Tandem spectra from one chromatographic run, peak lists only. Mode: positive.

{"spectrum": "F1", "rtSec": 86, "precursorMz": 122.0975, "Mz": [75.028, 77.041, 78.041, 78.984, 79.055, 80.059, 81.033, 84.918, 95.050, 96.995, 98.993, 102.046, 102.979, 103.055, 104.061, 105.045, 105.071, 106.074], "rel": [3, 45, 3, 1, 41, 2, 4, 2, 6, 5, 2, 3, 3, 77, 3, 16, 100, 8]}

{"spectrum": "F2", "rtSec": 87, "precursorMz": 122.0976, "Mz": [75.024, 77.040, 78.043, 79.055, 79.984, 80.059, 91.055, 95.050, 96.995, 99.947, 103.055, 104.057, 105.046, 105.070, 106.044, 106.070, 106.945, 108.956, 119.075], "rel": [4, 62, 6, 76, 7, 5, 4, 11, 5, 9, 71, 22, 14, 100, 4, 4, 4, 9, 3]}

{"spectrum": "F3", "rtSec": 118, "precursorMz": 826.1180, "Mz": [132.090, 146.059, 155.081, 163.059, 188.072, 205.101, 225.085, 232.086, 280.114, 302.974, 331.661, 387.019, 409.129, 420.936, 427.858, 468.112, 477.137, 492.254, 507.135, 508.245, 513.275, 516.876, 549.178, 598.975, 620.266, 621.641, 622.028, 622.129, 622.972, 623.034, 624.021, 625.729, 673.142, 682.124, 685.886, 702.211], "rel": [7, 11, 15, 6, 48, 24, 6, 5, 11, 5, 7, 6, 8, 7, 5, 5, 6, 5, 5, 7, 6, 8, 10, 6, 6, 6, 100, 7, 8, 22, 7, 8, 6, 6, 8, 8]}

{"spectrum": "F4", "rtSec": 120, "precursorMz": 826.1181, "Mz": [84.084, 112.048, 136.067, 155.082, 159.090, 187.206, 188.073, 189.074, 205.096, 230.059, 242.162, 265.970, 318.131, 321.098, 335.010, 397.115, 414.181, 475.455, 489.124, 508.613, 515.312, 560.425, 560.906, 571.774, 580.079, 586.225, 595.980, 621.070, 621.967, 622.027, 623.031, 629.197, 665.321, 682.253, 691.049, 750.792], "rel": [2, 3, 4, 5, 3, 2, 33, 8, 19, 3, 3, 4, 3, 4, 3, 2, 3, 3, 3, 2, 2, 4, 4, 3, 6, 3, 2, 3, 4, 100, 19, 4, 4, 3, 5, 3]}

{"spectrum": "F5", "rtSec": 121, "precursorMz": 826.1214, "Mz": [80.948, 97.022, 112.052, 129.102, 151.039, 152.057, 159.093, 188.071, 189.074, 204.094, 205.100, 206.101, 208.096, 209.083, 300.110, 397.154, 417.118, 482.001, 505.944, 539.997, 558.041, 581.163, 588.065, 589.637, 606.091, 621.300, 622.029, 623.029, 624.035, 629.059, 631.036, 632.048, 711.226, 730.793, 731.343, 822.058], "rel": [2, 3, 2, 2, 2, 1, 2, 30, 7, 2, 18, 2, 2, 1, 2, 2, 2, 2, 2, 3, 2, 1, 2, 2, 2, 1, 100, 24, 3, 2, 1, 2, 2, 2, 2, 2]}

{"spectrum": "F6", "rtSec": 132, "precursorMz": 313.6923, "Mz": [84.047, 84.082, 104.059, 110.074, 116.069, 120.085, 128.108, 129.104, 140.081, 143.118, 147.108, 151.087, 152.094, 160.143, 165.056, 166.061, 173.095, 181.136, 183.116, 201.095, 203.126, 213.135, 215.129, 216.074, 225.155, 232.927, 239.123, 251.157, 257.893, 263.101, 267.175, 271.215, 273.100, 275.097, 311.868, 312.159], "rel": [11, 100, 9, 26, 16, 12, 14, 49, 18, 34, 11, 11, 13, 9, 9, 16, 14, 11, 10, 10, 10, 13, 11, 11, 12, 10, 12, 10, 10, 10, 9, 11, 10, 11, 10, 13]}

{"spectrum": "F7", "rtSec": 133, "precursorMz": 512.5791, "Mz": [84.083, 85.087, 87.053, 97.031, 112.049, 127.090, 129.103, 133.049, 133.066, 136.075, 145.099, 146.163, 148.060, 155.084, 169.098, 171.074, 187.110, 199.104, 215.139, 231.070, 244.127, 260.125, 268.137, 297.128, 372.673, 381.183, 387.054, 395.130, 397.235, 401.838, 408.185, 451.191, 452.219, 456.719, 457.218, 495.259], "rel": [32, 15, 18, 22, 15, 19, 100, 24, 15, 15, 19, 19, 19, 19, 16, 34, 59, 19, 41, 24, 18, 32, 16, 19, 14, 18, 15, 16, 24, 16, 20, 18, 16, 31, 22, 20]}

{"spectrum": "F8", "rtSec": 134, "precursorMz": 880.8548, "Mz": [112.049, 115.091, 129.102, 136.062, 145.046, 187.063, 204.084, 258.109, 263.147, 286.142, 331.939, 354.073, 416.182, 444.178, 454.232, 462.125, 474.197, 511.243, 568.264, 659.275, 669.222, 694.776, 730.805, 755.821, 756.833, 775.336, 776.322, 787.822, 788.330, 788.820, 789.322, 823.802, 840.346, 873.342, 879.064, 880.842], "rel": [31, 23, 23, 39, 30, 36, 24, 42, 35, 49, 26, 21, 29, 52, 22, 23, 31, 36, 35, 69, 22, 25, 24, 27, 24, 22, 21, 99, 56, 49, 36, 26, 22, 22, 26, 100]}

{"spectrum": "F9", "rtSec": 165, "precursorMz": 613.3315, "Mz": [86.097, 120.081, 121.084, 129.104, 130.053, 141.106, 159.078, 167.155, 169.097, 180.071, 183.111, 185.168, 201.124, 213.169, 215.143, 217.134, 219.150, 220.153, 227.105, 229.132, 245.073, 245.128, 247.145, 262.103, 266.112, 273.161, 302.149, 318.181, 326.176, 352.230, 373.214, 375.168, 473.232, 473.697, 519.274, 590.306], "rel": [24, 100, 20, 16, 7, 6, 9, 7, 21, 8, 7, 8, 17, 7, 9, 30, 61, 16, 35, 10, 8, 29, 66, 7, 7, 12, 9, 8, 11, 7, 11, 7, 7, 8, 8, 7]}

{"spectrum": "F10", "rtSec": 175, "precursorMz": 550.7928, "Mz": [86.098, 127.088, 136.078, 155.086, 169.065, 183.149, 213.089, 214.089, 214.133, 217.135, 218.141, 226.123, 230.114, 235.146, 245.130, 252.135, 263.136, 264.150, 268.092, 268.167, 321.158, 337.217, 339.223, 339.688, 342.200, 353.703, 365.221, 368.182, 379.219, 422.256, 435.271, 437.219, 444.786, 474.733, 484.293, 519.338], "rel": [31, 12, 12, 25, 14, 26, 30, 11, 12, 17, 14, 12, 100, 56, 43, 13, 18, 17, 15, 16, 13, 38, 21, 15, 12, 12, 16, 12, 13, 15, 15, 19, 14, 13, 17, 16]}

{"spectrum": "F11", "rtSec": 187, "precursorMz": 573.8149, "Mz": [86.090, 120.085, 136.078, 171.149, 183.152, 199.105, 199.145, 211.104, 213.127, 226.105, 245.138, 262.160, 278.124, 280.117, 283.220, 302.144, 303.059, 322.831, 339.091, 343.179, 367.652, 394.177, 402.016, 416.918, 425.998, 456.450, 467.253, 474.743, 474.810, 475.243, 475.758, 476.247, 507.311, 553.729, 554.790, 567.609], "rel": [18, 17, 12, 17, 17, 14, 18, 11, 10, 11, 10, 11, 10, 13, 11, 10, 12, 11, 11, 10, 12, 12, 11, 11, 16, 10, 13, 100, 15, 19, 12, 13, 12, 13, 15, 14]}

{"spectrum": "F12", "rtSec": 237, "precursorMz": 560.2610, "Mz": [85.082, 115.089, 170.999, 175.081, 225.160, 239.135, 259.894, 264.934, 305.903, 317.053, 320.876, 337.248, 338.257, 382.901, 384.867, 398.130, 446.766, 448.448, 457.477, 479.941, 495.764, 505.205, 506.222, 510.997, 515.226, 536.272, 540.255, 557.250, 558.247, 558.698, 560.263], "rel": [3, 3, 2, 3, 4, 2, 3, 4, 3, 2, 4, 3, 3, 3, 3, 2, 3, 2, 4, 4, 2, 2, 2, 3, 3, 3, 3, 4, 5, 2, 100]}

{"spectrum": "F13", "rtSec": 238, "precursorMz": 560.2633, "Mz": [115.089, 164.041, 173.009, 242.007, 257.918, 261.103, 277.985, 301.011, 312.984, 319.252, 347.991, 355.165, 357.101, 365.023, 394.830, 396.957, 413.197, 431.199, 431.229, 433.900, 462.241, 469.206, 488.235, 504.234, 506.201, 507.236, 523.222, 525.233, 535.845, 537.529, 542.267, 554.252, 557.233, 557.388, 558.239, 560.262], "rel": [2, 2, 2, 1, 1, 2, 1, 2, 2, 2, 2, 2, 1, 2, 2, 1, 2, 1, 2, 2, 2, 1, 2, 2, 2, 1, 2, 2, 1, 2, 2, 2, 3, 1, 6, 100]}

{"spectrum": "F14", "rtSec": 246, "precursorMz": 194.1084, "Mz": [81.070, 82.074, 83.932, 84.959, 105.064, 106.065, 107.050, 135.045, 136.048, 144.084, 149.101, 176.031, 177.052], "rel": [14, 5, 9, 5, 7, 6, 45, 100, 12, 9, 5, 6, 7]}

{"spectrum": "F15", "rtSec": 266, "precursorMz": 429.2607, "Mz": [89.071, 120.082, 137.046, 140.069, 146.029, 173.133, 178.985, 188.916, 188.990, 205.092, 227.143, 233.066, 251.056, 260.917, 261.072, 274.956, 288.888, 307.905, 323.674, 326.890, 352.839, 371.260, 382.867, 429.265], "rel": [15, 12, 11, 13, 9, 14, 12, 9, 9, 10, 12, 10, 12, 8, 9, 9, 8, 13, 9, 9, 10, 9, 9, 100]}

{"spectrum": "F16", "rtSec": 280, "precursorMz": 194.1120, "Mz": [79.970, 84.079, 84.962, 90.979, 96.081, 105.072, 107.049, 108.049, 109.079, 109.960, 125.963, 135.043, 136.047, 140.945, 147.955, 149.108, 160.925, 172.900, 175.030, 186.046], "rel": [9, 7, 6, 5, 6, 7, 25, 7, 7, 4, 6, 100, 7, 7, 6, 8, 6, 5, 4, 7]}

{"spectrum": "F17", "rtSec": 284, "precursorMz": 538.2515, "Mz": [147.115, 158.957, 160.074, 178.888, 181.012, 200.956, 223.993, 227.143, 237.097, 254.889, 258.013, 260.892, 286.877, 295.097, 302.909, 319.004, 340.968, 341.009, 349.084, 370.845, 371.201, 394.974, 408.843, 409.016, 412.903, 439.189, 454.849, 466.254, 502.227, 503.230, 504.236, 506.063, 520.239, 536.253, 538.249], "rel": [10, 8, 7, 10, 9, 11, 11, 7, 13, 9, 8, 11, 7, 9, 9, 8, 7, 8, 8, 9, 12, 8, 9, 5, 7, 6, 5, 9, 19, 10, 11, 8, 16, 7, 100]}

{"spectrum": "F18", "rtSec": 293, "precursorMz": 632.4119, "Mz": [159.117, 213.163, 241.197, 245.155, 246.162, 259.171, 261.186, 319.244, 337.252, 355.264, 356.267, 357.269, 373.274, 374.277, 375.282, 401.756, 410.258, 410.760, 419.264, 419.763, 428.267, 428.772, 429.235, 431.276, 432.281, 437.274, 437.774, 447.242, 448.248, 465.253, 466.257, 467.258, 483.262, 485.272, 623.906], "rel": [1, 2, 1, 4, 1, 1, 2, 2, 2, 100, 28, 4, 25, 6, 2, 1, 2, 2, 4, 1, 3, 1, 2, 18, 5, 1, 1, 13, 3, 27, 8, 1, 4, 1, 1]}

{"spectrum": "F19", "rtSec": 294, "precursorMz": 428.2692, "Mz": [95.086, 107.087, 119.085, 145.102, 147.118, 159.115, 161.138, 185.133, 186.137, 195.140, 199.149, 209.134, 213.166, 215.178, 227.144, 227.180, 241.195, 245.154, 246.158, 247.167, 254.202, 259.169, 261.185, 273.186, 319.243, 337.252, 355.264, 356.268, 357.271, 373.275, 374.279, 377.247, 393.206, 411.222, 412.220, 413.271], "rel": [2, 2, 1, 2, 3, 2, 2, 1, 1, 1, 3, 1, 4, 1, 2, 2, 1, 6, 2, 1, 2, 1, 2, 1, 2, 3, 100, 26, 4, 5, 1, 2, 2, 4, 1, 1]}

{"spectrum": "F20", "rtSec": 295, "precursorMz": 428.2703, "Mz": [107.088, 119.086, 133.104, 135.118, 145.101, 147.115, 159.118, 161.136, 173.133, 195.141, 199.149, 201.162, 211.151, 213.166, 221.155, 225.166, 227.147, 227.180, 228.182, 241.195, 245.153, 246.155, 247.169, 254.203, 259.172, 273.187, 301.216, 319.241, 337.247, 355.265, 356.268, 357.272, 373.273, 374.277, 393.208, 411.221], "rel": [1, 2, 2, 1, 2, 3, 2, 1, 3, 2, 3, 1, 1, 6, 1, 1, 2, 3, 1, 1, 6, 2, 1, 3, 2, 2, 1, 3, 4, 100, 25, 6, 7, 2, 3, 9]}

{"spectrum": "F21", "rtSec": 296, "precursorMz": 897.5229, "Mz": [86.096, 136.077, 167.131, 169.134, 173.107, 183.149, 197.127, 199.076, 218.140, 226.121, 227.107, 278.153, 312.186, 355.262, 373.264, 431.279, 432.285, 453.256, 454.268, 455.259, 457.238, 465.266, 489.235, 490.236, 491.230, 493.244, 513.604, 584.298, 594.348, 633.375, 665.892, 756.635, 841.556, 855.541, 856.539, 884.465], "rel": [6, 5, 6, 6, 7, 6, 5, 8, 6, 9, 5, 6, 7, 8, 6, 21, 7, 28, 12, 9, 5, 5, 100, 17, 39, 9, 6, 7, 5, 7, 6, 5, 6, 9, 6, 5]}

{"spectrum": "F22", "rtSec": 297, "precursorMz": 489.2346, "Mz": [80.949, 82.944, 83.063, 105.073, 151.009, 175.148, 211.150, 213.164, 224.151, 227.153, 263.116, 279.210, 339.002, 355.203, 355.252, 393.214, 411.214, 429.232, 431.278, 432.271, 433.252, 434.258, 440.220, 447.246, 448.241, 449.242, 451.220, 453.256, 454.261, 457.251, 465.253, 466.279, 467.261, 483.264, 484.267, 489.232], "rel": [18, 12, 13, 10, 10, 12, 11, 20, 8, 16, 8, 10, 8, 7, 14, 20, 15, 27, 49, 8, 9, 8, 8, 46, 11, 10, 8, 23, 25, 9, 100, 8, 7, 22, 18, 7]}

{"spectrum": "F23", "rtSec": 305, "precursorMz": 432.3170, "Mz": [90.978, 121.105, 142.092, 145.101, 147.116, 157.028, 158.089, 161.128, 163.113, 169.098, 173.137, 177.044, 191.144, 203.184, 204.771, 216.176, 229.159, 243.175, 252.159, 266.896, 270.892, 280.234, 295.240, 304.204, 307.052, 310.912, 321.263, 330.155, 355.256, 413.258, 414.292, 421.034, 426.397], "rel": [35, 43, 28, 31, 31, 33, 42, 63, 41, 35, 23, 33, 23, 20, 100, 33, 32, 49, 18, 28, 28, 38, 28, 45, 32, 38, 45, 30, 28, 30, 42, 35, 22]}

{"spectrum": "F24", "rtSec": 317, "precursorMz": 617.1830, "Mz": [145.860, 158.963, 208.961, 211.933, 225.968, 245.939, 251.932, 264.965, 267.927, 269.935, 286.944, 289.950, 301.207, 310.220, 310.995, 331.954, 333.956, 338.852, 342.929, 352.926, 367.108, 371.974, 393.973, 413.967, 415.948, 455.984, 464.779, 475.995, 477.993, 494.027, 498.143, 540.006, 547.006, 557.166, 558.028, 602.018], "rel": [7, 7, 6, 6, 6, 8, 6, 6, 10, 13, 6, 9, 6, 7, 8, 9, 6, 7, 9, 8, 7, 7, 33, 7, 8, 13, 7, 30, 50, 6, 6, 100, 6, 24, 28, 9]}

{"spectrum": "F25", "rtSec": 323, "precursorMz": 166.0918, "Mz": [80.051, 84.054, 84.961, 85.071, 102.969, 103.057, 104.056, 107.086, 109.051, 111.962, 120.080, 121.084, 122.023, 123.013, 124.087, 125.085, 139.121], "rel": [6, 6, 100, 9, 5, 10, 7, 3, 5, 4, 11, 5, 7, 8, 32, 14, 6]}

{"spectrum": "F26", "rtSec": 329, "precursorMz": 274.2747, "Mz": [88.076, 103.135, 131.001, 136.921, 142.016, 149.083, 150.087, 155.979, 156.996, 158.930, 169.009, 169.072, 186.919, 194.905, 208.912, 212.946, 220.030, 220.897, 229.048, 245.069, 256.110, 256.264, 272.325, 274.275], "rel": [13, 11, 9, 8, 8, 5, 9, 13, 14, 11, 19, 10, 9, 12, 10, 6, 7, 8, 12, 10, 6, 17, 16, 100]}

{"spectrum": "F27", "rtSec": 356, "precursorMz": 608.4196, "Mz": [109.100, 161.131, 175.150, 177.165, 189.164, 195.137, 203.185, 207.139, 209.152, 215.182, 221.154, 229.194, 243.211, 247.171, 261.190, 275.203, 321.258, 339.273, 357.279, 358.283, 359.287, 375.287, 394.265, 403.266, 403.767, 412.271, 412.774, 413.241, 413.278, 421.282, 431.248, 432.250, 449.258, 450.260, 467.269, 468.273], "rel": [2, 2, 3, 2, 1, 2, 2, 3, 2, 4, 1, 2, 3, 2, 2, 3, 4, 4, 100, 26, 4, 2, 2, 5, 3, 4, 3, 4, 2, 3, 13, 6, 24, 6, 14, 3]}

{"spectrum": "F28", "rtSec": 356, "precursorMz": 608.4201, "Mz": [95.087, 109.101, 163.150, 175.149, 181.120, 189.166, 195.140, 215.179, 221.157, 229.196, 243.212, 247.170, 261.183, 263.203, 275.206, 321.258, 339.270, 357.280, 358.283, 359.285, 394.266, 403.271, 403.771, 412.274, 412.774, 413.241, 413.276, 421.283, 431.248, 432.250, 449.258, 450.258, 451.260, 467.269, 468.266, 608.422], "rel": [2, 2, 2, 2, 2, 2, 2, 3, 2, 3, 2, 3, 3, 2, 2, 2, 4, 100, 28, 4, 2, 5, 2, 3, 2, 3, 2, 2, 14, 4, 23, 6, 2, 9, 2, 2]}

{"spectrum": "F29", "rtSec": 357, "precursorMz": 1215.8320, "Mz": [431.258, 432.260, 437.266, 438.268, 449.257, 823.539, 824.542, 825.546, 826.548, 827.540, 829.556, 830.556], "rel": [5, 1, 7, 1, 2, 100, 55, 18, 3, 2, 15, 2]}

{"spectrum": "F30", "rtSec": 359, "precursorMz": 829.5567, "Mz": [90.977, 184.075, 415.278, 416.291, 431.272, 433.275, 437.191, 437.266, 438.193, 438.271, 438.329, 439.199, 439.267, 440.128, 441.947, 442.962, 453.233, 456.281, 464.195, 540.257, 542.307, 583.736, 609.863, 628.337, 629.392, 633.914, 636.874, 683.302, 732.581, 757.517, 767.174, 775.534, 811.450, 825.546, 827.533, 829.555], "rel": [3, 17, 21, 3, 3, 7, 36, 100, 10, 57, 3, 3, 10, 3, 3, 3, 3, 4, 3, 3, 3, 2, 3, 3, 4, 3, 5, 3, 3, 5, 2, 3, 3, 7, 4, 35]}

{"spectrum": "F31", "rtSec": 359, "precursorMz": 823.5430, "Mz": [184.074, 350.160, 415.220, 415.285, 418.147, 425.187, 426.167, 429.235, 431.261, 432.274, 433.297, 435.121, 437.195, 437.264, 438.193, 438.294, 448.230, 449.257, 450.259, 467.270, 607.271, 620.397, 621.342, 626.385, 627.393, 627.907, 628.398, 628.920, 629.881, 631.689, 642.210, 709.547, 813.908, 821.278, 821.530, 823.538], "rel": [3, 2, 2, 4, 2, 2, 2, 2, 15, 5, 2, 4, 2, 9, 2, 4, 3, 6, 2, 6, 3, 2, 2, 2, 17, 14, 11, 3, 3, 2, 2, 3, 4, 1, 2, 100]}

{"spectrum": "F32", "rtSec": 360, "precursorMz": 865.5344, "Mz": [80.950, 118.994, 204.922, 233.059, 280.148, 335.156, 357.288, 358.293, 397.420, 411.211, 425.009, 435.246, 437.262, 438.270, 451.217, 473.241, 474.021, 474.250, 475.237, 476.245, 477.245, 479.290, 491.275, 543.151, 573.248, 645.163, 648.158, 650.746, 677.170, 696.259, 707.228, 751.157, 770.264, 824.140, 824.545, 825.532], "rel": [17, 6, 8, 6, 9, 7, 8, 7, 7, 7, 5, 9, 33, 15, 6, 100, 9, 53, 37, 12, 10, 5, 10, 5, 8, 7, 5, 5, 10, 6, 6, 5, 9, 6, 7, 7]}

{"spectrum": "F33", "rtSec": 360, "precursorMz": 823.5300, "Mz": [158.967, 184.075, 258.897, 311.162, 323.151, 429.215, 430.244, 431.246, 432.215, 432.250, 434.016, 437.266, 449.263, 450.261, 467.266, 468.288, 486.246, 506.360, 519.801, 545.225, 574.252, 626.886, 627.888, 628.881, 635.003, 642.566, 645.144, 650.633, 673.420, 684.935, 725.082, 738.154, 760.426, 764.654, 775.485, 777.822], "rel": [20, 28, 14, 11, 13, 12, 13, 65, 23, 15, 10, 52, 100, 17, 31, 20, 14, 12, 21, 10, 12, 13, 18, 16, 10, 13, 15, 25, 10, 13, 14, 17, 11, 15, 13, 11]}

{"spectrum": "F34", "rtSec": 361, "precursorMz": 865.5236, "Mz": [80.944, 82.941, 120.084, 204.086, 217.137, 325.223, 330.883, 377.198, 398.210, 407.175, 418.324, 437.269, 438.273, 439.267, 473.238, 474.244, 475.243, 490.207, 495.224, 545.164, 552.241, 562.160, 574.277, 598.374, 641.369, 674.352, 675.881, 733.417, 768.076, 771.326, 819.438, 821.399, 822.134, 826.546, 851.547, 862.485], "rel": [5, 4, 7, 11, 8, 4, 6, 4, 4, 6, 4, 22, 4, 4, 100, 16, 20, 6, 5, 4, 5, 4, 5, 4, 5, 5, 5, 4, 6, 4, 5, 5, 10, 5, 4, 5]}

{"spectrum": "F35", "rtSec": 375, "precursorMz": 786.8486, "Mz": [104.109, 125.006, 158.966, 184.074, 209.082, 226.951, 230.975, 251.152, 293.950, 306.891, 310.921, 344.946, 378.918, 380.985, 384.057, 391.165, 396.152, 421.212, 426.070, 450.826, 456.837, 458.924, 544.356, 559.151, 582.862, 599.540, 601.518, 627.752, 656.632, 695.116, 697.060, 718.456, 727.277, 743.375, 767.059, 784.569], "rel": [9, 11, 9, 100, 10, 14, 15, 9, 8, 10, 6, 5, 9, 8, 7, 8, 6, 5, 7, 8, 5, 8, 8, 7, 8, 7, 5, 5, 9, 5, 5, 5, 9, 5, 7, 8]}

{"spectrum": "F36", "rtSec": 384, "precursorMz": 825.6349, "Mz": [86.096, 107.963, 126.056, 128.956, 140.072, 164.009, 184.074, 186.077, 218.917, 226.957, 293.133, 293.932, 332.268, 336.932, 349.170, 352.916, 362.894, 435.106, 440.867, 464.808, 482.249, 488.885, 496.124, 514.326, 516.118, 548.753, 556.874, 630.642, 641.882, 642.575, 643.593, 679.383, 692.988, 766.570, 769.584, 812.859], "rel": [10, 5, 7, 6, 7, 6, 100, 6, 6, 13, 6, 8, 10, 6, 6, 8, 8, 5, 5, 7, 7, 5, 7, 6, 5, 7, 12, 7, 5, 28, 18, 5, 6, 31, 11, 6]}

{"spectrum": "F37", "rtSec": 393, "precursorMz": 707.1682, "Mz": [159.081, 174.954, 183.112, 184.074, 197.979, 201.120, 225.046, 226.946, 254.944, 282.277, 309.141, 322.139, 322.893, 343.031, 347.785, 381.134, 484.794, 506.004, 530.879, 547.029, 550.751, 565.543, 566.549, 632.616, 642.969, 671.419, 687.436, 702.203, 704.193, 705.498, 707.170], "rel": [8, 7, 5, 91, 8, 9, 8, 14, 4, 6, 6, 6, 10, 9, 5, 5, 7, 8, 8, 9, 7, 7, 7, 7, 4, 8, 8, 6, 7, 14, 100]}

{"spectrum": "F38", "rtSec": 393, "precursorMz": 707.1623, "Mz": [151.077, 158.965, 164.149, 175.034, 184.073, 185.074, 200.946, 201.112, 211.030, 219.135, 226.954, 242.943, 264.934, 268.272, 286.231, 320.867, 359.023, 359.219, 360.922, 382.915, 437.209, 457.940, 479.280, 480.407, 565.565, 566.557, 598.558, 605.213, 607.305, 637.465, 640.494, 642.338, 647.340, 705.392, 705.452, 707.168], "rel": [7, 7, 4, 4, 57, 13, 4, 4, 5, 6, 11, 5, 3, 5, 4, 5, 5, 5, 5, 4, 6, 4, 5, 5, 6, 6, 4, 3, 5, 4, 6, 4, 5, 7, 5, 100]}

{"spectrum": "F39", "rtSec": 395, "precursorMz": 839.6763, "Mz": [86.095, 126.058, 146.955, 153.201, 158.966, 181.121, 184.073, 200.952, 204.089, 216.948, 222.962, 226.950, 264.264, 267.271, 320.007, 321.020, 323.937, 362.930, 366.139, 438.260, 445.209, 487.179, 579.541, 654.612, 655.622, 656.602, 657.606, 673.455, 722.545, 770.599, 778.613, 780.591, 781.587, 782.594, 838.074, 839.668], "rel": [26, 8, 9, 8, 10, 11, 100, 18, 9, 9, 9, 53, 14, 16, 10, 9, 10, 28, 9, 8, 9, 11, 10, 20, 23, 38, 31, 10, 8, 14, 9, 71, 40, 20, 11, 33]}

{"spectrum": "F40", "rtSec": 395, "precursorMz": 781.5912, "Mz": [86.099, 90.977, 146.981, 158.966, 184.075, 185.081, 200.955, 209.119, 216.945, 242.922, 295.149, 300.926, 329.778, 336.318, 372.962, 378.923, 385.208, 438.876, 441.305, 467.262, 483.228, 504.332, 520.316, 577.518, 580.929, 598.554, 599.510, 599.558, 600.558, 661.622, 683.582, 722.549, 723.490, 724.492, 724.564, 778.575], "rel": [8, 8, 13, 8, 100, 8, 22, 8, 8, 11, 9, 10, 7, 9, 8, 8, 9, 10, 8, 8, 8, 8, 9, 10, 7, 51, 22, 24, 8, 13, 12, 20, 25, 10, 11, 8]}

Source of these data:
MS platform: maXis
Preparation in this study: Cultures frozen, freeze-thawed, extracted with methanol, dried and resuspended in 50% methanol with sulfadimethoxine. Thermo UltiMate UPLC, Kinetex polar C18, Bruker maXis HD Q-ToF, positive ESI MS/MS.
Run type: medium control
Extract: methanol
Strain: Clostridium orbiscindens CC43_001K
Method: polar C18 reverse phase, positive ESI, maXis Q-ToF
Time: 72 h anaerobic incubation
Medium: fecal culture medium with bile salts
Study: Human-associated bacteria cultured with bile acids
